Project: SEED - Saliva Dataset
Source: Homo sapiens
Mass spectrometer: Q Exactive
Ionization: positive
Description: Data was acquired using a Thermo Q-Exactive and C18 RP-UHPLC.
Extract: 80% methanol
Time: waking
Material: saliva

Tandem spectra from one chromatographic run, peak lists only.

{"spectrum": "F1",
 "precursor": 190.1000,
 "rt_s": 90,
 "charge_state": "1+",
 "mz": [190.098, 56.965, 162.055, 149.071, 108.044, 58.016],
 "height": [100, 8, 5, 4, 3, 2]}

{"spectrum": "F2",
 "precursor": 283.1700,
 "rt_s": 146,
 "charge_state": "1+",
 "mz": [267.100, 247.144, 265.155, 70.065, 223.111, 177.139, 187.108, 223.143, 219.150, 86.097, 84.081, 248.147, 205.134, 266.160],
 "height": [100, 51, 45, 15, 14, 12, 7, 7, 5, 5, 4, 4, 3, 3]}

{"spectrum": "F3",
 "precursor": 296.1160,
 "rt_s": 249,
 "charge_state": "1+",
 "mz": [273.101, 291.112, 255.090, 133.065, 95.086, 232.083, 250.091, 237.079, 225.080, 199.064, 123.011, 157.804, 208.825, 61.018],
 "height": [100, 95, 58, 6, 6, 6, 5, 5, 5, 4, 4, 3, 3, 3]}

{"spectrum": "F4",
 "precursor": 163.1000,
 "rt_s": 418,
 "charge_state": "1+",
 "mz": [113.964, 131.974, 72.937, 163.098, 90.948, 105.033, 100.024, 123.080, 71.930, 154.990, 133.954, 122.071],
 "height": [100, 37, 33, 32, 10, 6, 4, 4, 4, 4, 3, 3]}

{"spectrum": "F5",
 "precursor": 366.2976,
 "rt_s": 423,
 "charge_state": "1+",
 "mz": [366.298, 155.070],
 "height": [100, 14]}

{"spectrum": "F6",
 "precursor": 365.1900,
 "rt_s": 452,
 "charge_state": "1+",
 "mz": [301.146, 319.157, 281.120, 299.131, 283.136, 297.114, 279.105, 294.264, 77.044],
 "height": [100, 70, 33, 27, 9, 9, 8, 6, 6]}

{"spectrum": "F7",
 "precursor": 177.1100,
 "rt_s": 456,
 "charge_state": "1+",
 "mz": [153.937, 136.087, 119.049, 88.021, 135.927, 137.094],
 "height": [100, 50, 28, 21, 18, 16]}

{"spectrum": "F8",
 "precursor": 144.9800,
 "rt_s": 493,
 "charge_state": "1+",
 "mz": [121.966, 62.930, 103.956, 144.982],
 "height": [100, 17, 12, 6]}

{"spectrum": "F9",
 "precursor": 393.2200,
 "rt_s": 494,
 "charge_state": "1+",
 "mz": [329.177, 347.189, 311.166, 309.151, 327.162, 307.135, 330.180, 352.194, 152.137, 348.188, 75.103, 111.967, 108.047],
 "height": [100, 31, 18, 12, 11, 11, 10, 6, 3, 3, 2, 2, 2]}

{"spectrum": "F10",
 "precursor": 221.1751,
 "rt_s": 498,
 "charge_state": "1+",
 "mz": [156.970, 138.959, 81.019, 94.026, 113.964, 72.937, 174.980, 90.977, 95.085, 204.175, 199.902, 53.969, 78.113],
 "height": [100, 42, 28, 27, 8, 6, 6, 5, 5, 4, 4, 3, 3]}

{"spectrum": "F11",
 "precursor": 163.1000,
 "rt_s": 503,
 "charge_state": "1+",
 "mz": [113.964, 163.098, 131.974, 72.937, 90.948, 122.071, 154.990, 112.967, 71.930, 146.071, 125.961, 123.079],
 "height": [100, 76, 41, 32, 12, 6, 5, 4, 4, 3, 3, 3]}

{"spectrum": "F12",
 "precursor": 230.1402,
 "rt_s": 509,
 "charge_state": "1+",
 "mz": [230.142, 100.076, 148.087, 58.066],
 "height": [100, 14, 11, 7]}

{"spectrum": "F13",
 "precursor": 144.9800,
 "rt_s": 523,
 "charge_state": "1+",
 "mz": [121.966, 62.929, 103.956, 144.982],
 "height": [100, 20, 11, 5]}

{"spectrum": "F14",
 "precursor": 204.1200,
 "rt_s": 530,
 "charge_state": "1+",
 "mz": [113.964, 131.974, 154.990, 72.937, 163.098, 122.072, 146.072],
 "height": [100, 44, 12, 7, 5, 5, 2]}

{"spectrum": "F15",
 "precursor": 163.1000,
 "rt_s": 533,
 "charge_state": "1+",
 "mz": [113.964, 163.098, 131.974, 72.937, 90.948, 122.072, 71.930, 123.079, 154.991, 105.033, 133.953, 136.087, 89.940, 55.935],
 "height": [100, 71, 39, 31, 12, 6, 5, 5, 4, 3, 3, 3, 3, 2]}

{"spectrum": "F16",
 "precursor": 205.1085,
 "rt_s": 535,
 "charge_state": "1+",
 "mz": [113.964, 131.974, 154.990, 72.937, 205.109, 163.098],
 "height": [100, 44, 11, 7, 6, 2]}

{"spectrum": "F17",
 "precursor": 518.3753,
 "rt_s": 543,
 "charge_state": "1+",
 "mz": [361.193, 417.256, 305.129, 473.318, 309.077, 263.751, 308.381, 376.225, 193.859, 124.101, 312.839, 121.047, 56.022],
 "height": [100, 48, 25, 14, 9, 7, 7, 7, 7, 7, 6, 6, 5]}

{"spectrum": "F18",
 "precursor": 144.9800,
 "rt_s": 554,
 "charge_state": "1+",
 "mz": [121.966, 62.929, 103.956, 144.982],
 "height": [100, 17, 12, 5]}

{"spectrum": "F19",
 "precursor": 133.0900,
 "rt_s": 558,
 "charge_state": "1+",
 "mz": [89.060, 64.928, 89.002, 123.964, 92.900, 98.007, 90.001, 67.902, 63.989],
 "height": [100, 65, 55, 28, 26, 20, 16, 12, 11]}

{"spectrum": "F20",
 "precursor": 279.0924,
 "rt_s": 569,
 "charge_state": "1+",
 "mz": [279.093, 219.057, 156.011, 204.043, 51.978],
 "height": [100, 25, 14, 11, 5]}

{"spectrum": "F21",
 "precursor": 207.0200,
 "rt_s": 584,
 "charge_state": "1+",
 "mz": [115.964, 133.975, 184.001, 165.991, 156.991, 116.973],
 "height": [100, 26, 12, 7, 6, 3]}

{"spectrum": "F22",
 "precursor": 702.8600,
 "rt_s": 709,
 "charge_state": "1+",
 "mz": [226.952, 90.977, 158.964, 294.939, 375.024, 620.208, 380.021, 543.927],
 "height": [100, 74, 71, 9, 8, 8, 8, 7]}
